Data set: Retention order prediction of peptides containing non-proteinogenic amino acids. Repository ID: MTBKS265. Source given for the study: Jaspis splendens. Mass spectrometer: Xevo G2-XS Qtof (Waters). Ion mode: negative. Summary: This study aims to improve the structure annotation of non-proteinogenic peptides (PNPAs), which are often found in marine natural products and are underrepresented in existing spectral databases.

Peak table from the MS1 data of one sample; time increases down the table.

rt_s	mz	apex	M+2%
505	828.189	4.1e2	-
505	748.226	3.3e2	-
505	757.265	2.5e2	-
505	229.185	2.6e2	-
505	325.183	4.2e2	-
505	1417.516	2.9e2	-
505	712.259	3.8e2	-
505	117.928	2.7e2	-
506	712.282	2.5e2	-
506	754.241	2.9e2	-
506	137.008	2.7e2	-
506	1418.483	2.4e2	53
506	811.172	3.1e2	-
506	809.171	3.4e2	-
506	134.895	2.8e2	-
506	293.189	2.4e2	-
507	295.155	2.7e2	-
507	144.921	2.6e2	-
507	828.178	2.9e2	-
507	811.168	3.0e2	-
507	825.204	5.7e2	-
507	1418.500	3.2e2	-
507	739.230	2.9e2	-
508	741.217	2.9e2	-
508	811.158	3.6e2	-
508	827.202	4.2e2	-
508	227.164	2.9e2	-
508	1299.370	4.7e2	-
508	809.167	3.1e2	-
508	742.230	2.9e2	-
508	744.248	2.8e2	-
508	227.167	2.9e2	-
508	748.212	2.5e2	-
508	757.256	2.5e2	-
508	195.811	5.9e2	-
509	1417.507	3.4e2	-
509	739.231	2.9e2	-
509	810.173	2.8e2	-
509	339.202	2.5e2	-
509	756.267	5.3e2	-
509	712.261	3.4e2	-
510	195.812	6.3e2	-
510	827.199	5.0e2	-
510	809.167	3.3e2	-
510	100.933	4.8e2	-
510	741.250	4.4e2	-
510	117.927	4.1e2	-
510	116.936	4.7e2	-
510	828.174	3.4e2	-
510	775.230	2.5e2	-
510	1417.492	2.6e2	-
510	826.185	4.8e2	-
510	777.241	2.6e2	-
510	741.227	2.5e2	-
510	775.248	2.5e2	-
511	100.939	3.1e2	-
511	199.806	3.9e2	-
511	100.931	3.6e2	-
511	825.171	5.9e2	-
511	117.929	3.0e2	-
511	870.093	2.9e2	-
511	227.165	2.9e2	-
511	826.202	4.8e2	-
511	741.239	4.3e2	-
511	809.185	3.1e2	-
512	1415.505	2.5e2	-
512	826.188	4.0e2	-
512	144.924	2.6e2	-
512	809.161	3.7e2	-
512	1420.519	2.9e2	-
512	757.246	3.3e2	-
512	195.813	6.4e2	-
512	741.217	2.4e2	-
513	100.938	3.2e2	-
513	748.223	5.7e2	-
513	829.194	2.8e2	-
513	756.269	6.2e2	-
513	809.171	4.9e2	-
513	723.234	2.5e2	-
513	1419.501	5.9e2	-
513	1418.493	3.9e2	-
513	741.238	5.4e2	-
513	812.171	3.2e2	-
513	739.228	4.3e2	-
513	811.187	3.6e2	-
513	325.186	2.6e2	-
513	775.237	2.6e2	-
514	1420.488	2.6e2	-
514	187.942	2.5e2	-
514	777.232	2.7e2	-
514	199.803	4.8e2	-
514	747.204	6.2e2	-
514	712.253	5.9e2	-
514	1418.509	5.9e2	-
514	828.201	3.6e2	-
514	811.168	4.6e2	-
514	1454.512	2.5e2	-
515	199.807	5.0e2	-
515	809.158	3.5e2	-
515	742.243	3.2e2	-
